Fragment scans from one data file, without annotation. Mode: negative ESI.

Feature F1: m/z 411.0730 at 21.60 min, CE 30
79.9564  9
80.9642  25
262.1205  18
300.0609  6
308.1260  6
314.0767  17
315.0841  15
316.0918  9
329.1002  100
330.1036  15
331.1160  6
396.0493  7
411.0728  38

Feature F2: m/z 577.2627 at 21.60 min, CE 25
498.2886  9
509.2747  100
510.2792  20
531.2570  37
532.2592  34
577.2633  8

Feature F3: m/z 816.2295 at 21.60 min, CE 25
113.0226  5
171.9446  5
245.9453  4
287.9560  13
300.9637  4
403.9670  100
404.9702  9
411.0717  12
412.0751  4
610.0979  41
611.1013  8
816.2283  5

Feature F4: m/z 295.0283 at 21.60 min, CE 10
215.0713  2
295.0282  100

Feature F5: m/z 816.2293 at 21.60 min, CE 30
171.9446  9
287.9559  14
300.9637  5
403.9669  100
404.9700  9
411.0715  4
610.0978  10

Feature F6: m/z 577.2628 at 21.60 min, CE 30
113.0230  5
498.2889  7
509.2747  100
510.2788  22
531.2568  33
532.2590  34

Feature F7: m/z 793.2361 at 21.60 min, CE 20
381.1351  9
411.0719  100
412.0752  11

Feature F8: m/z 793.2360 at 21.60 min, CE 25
329.0994  5
381.1354  9
411.0719  100
412.0751  11

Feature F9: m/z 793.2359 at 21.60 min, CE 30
80.9635  4
113.0227  6
329.0994  24
381.1363  13
411.0719  100
412.0751  11

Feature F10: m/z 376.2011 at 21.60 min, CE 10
172.8680  1
239.9024  1
240.9286  1
307.8567  1
308.0089  2
376.1998  100

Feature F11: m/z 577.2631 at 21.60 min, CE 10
126.9037  2
498.2881  2
509.2748  9
510.2805  1
531.2584  8
532.2595  14
577.2629  100

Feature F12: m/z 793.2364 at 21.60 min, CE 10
411.0725  100
412.0758  11

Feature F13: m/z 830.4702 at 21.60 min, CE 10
175.0239  8
381.1550  100
382.1586  14
383.1528  8
448.3062  10

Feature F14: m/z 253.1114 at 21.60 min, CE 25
96.9595  19
191.1438  2
209.1543  3
235.1338  1
253.1113  100

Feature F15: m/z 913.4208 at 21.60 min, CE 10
113.0229  1
175.0238  2
381.1549  10
382.1586  1
383.1530  1
389.0907  1
448.3064  2
463.2331  1
465.2491  1
509.2752  3
531.2205  5
532.2233  1
546.2755  1
560.2535  2
707.2911  4
708.2900  1
913.4201  100

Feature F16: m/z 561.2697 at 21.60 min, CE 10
193.0355  4
493.2400  1
493.2805  7
561.2685  100

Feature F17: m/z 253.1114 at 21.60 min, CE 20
96.9595  5
191.1437  2
209.1542  2
217.8496  1
235.1338  1
253.1112  100

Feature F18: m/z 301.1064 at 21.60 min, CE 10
164.9272  1
232.9150  1
301.1060  100

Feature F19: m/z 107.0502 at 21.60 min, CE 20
106.0423  1
107.0501  100

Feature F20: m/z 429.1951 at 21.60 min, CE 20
113.0234  1
253.0164  1
429.1947  100

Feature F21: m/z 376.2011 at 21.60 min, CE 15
104.9535  3
172.8681  3
239.9026  2
240.9279  3
307.8577  1
308.0086  5
308.0986  1
308.9069  3
332.0591  3
332.2302  1
376.1999  100

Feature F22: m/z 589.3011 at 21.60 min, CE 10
589.2996  100

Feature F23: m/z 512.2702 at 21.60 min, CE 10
512.2687  100

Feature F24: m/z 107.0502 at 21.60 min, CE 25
106.0423  3
107.0501  100

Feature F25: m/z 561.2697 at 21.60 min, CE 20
193.0355  6
493.2809  100
561.2682  39

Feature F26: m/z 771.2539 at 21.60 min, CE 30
79.9557  12
80.9633  5
85.0279  7
95.0118  4
113.0228  37
133.0122  5
175.0233  11
263.1273  5
288.1231  5
307.1170  6
359.0795  6
368.0437  6
368.0797  38
381.1349  9
383.1522  16
384.1554  4
385.1675  4
387.1848  27
388.1877  25
389.0899  100
389.1829  7
390.0935  12

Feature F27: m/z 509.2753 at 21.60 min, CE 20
75.0072  7
85.0280  9
113.0231  46
142.9649  16
172.9753  13
175.0236  28
180.8892  41
193.0340  13
196.9758  7
214.9864  21
216.9656  72
232.9972  6
258.9762  31
276.9864  7
334.2099  15
335.0806  100
335.2218  29
336.0837  14
349.0960  21
357.1008  9
361.0964  13
375.1125  7
377.0913  6
391.1067  6
405.0861  23
419.0999  13
431.0408  14
465.1068  16

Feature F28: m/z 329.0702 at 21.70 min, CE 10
329.0701  100
329.2326  1

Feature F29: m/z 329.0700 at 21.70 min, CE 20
79.9566  1
215.0015  3
329.0698  100

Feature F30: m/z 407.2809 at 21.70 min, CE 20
407.2803  100

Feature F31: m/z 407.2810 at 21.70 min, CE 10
407.2804  100

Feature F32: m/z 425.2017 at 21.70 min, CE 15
288.9363  1
294.8852  2
425.2000  100

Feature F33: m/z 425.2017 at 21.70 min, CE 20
96.9597  1
113.0241  1
164.9267  1
294.8850  2
425.2001  100

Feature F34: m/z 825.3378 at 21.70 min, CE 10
443.1738  100
444.1771  14
825.3377  4

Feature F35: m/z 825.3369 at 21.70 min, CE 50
96.9582  80
383.1519  14
413.1625  29
414.1653  4
443.1731  100
444.1764  15

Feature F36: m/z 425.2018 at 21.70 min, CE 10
294.8852  1
425.2001  100

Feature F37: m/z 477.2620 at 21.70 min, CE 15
113.0242  1
121.0404  1
175.0245  1
408.8727  1
441.2131  1
477.2605  100

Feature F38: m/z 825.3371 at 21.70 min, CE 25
443.1732  100
444.1766  15

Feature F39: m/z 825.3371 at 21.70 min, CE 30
443.1732  100
444.1765  15

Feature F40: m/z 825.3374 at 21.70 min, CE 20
443.1732  100
444.1765  15

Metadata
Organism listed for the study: Homo sapiens
Study: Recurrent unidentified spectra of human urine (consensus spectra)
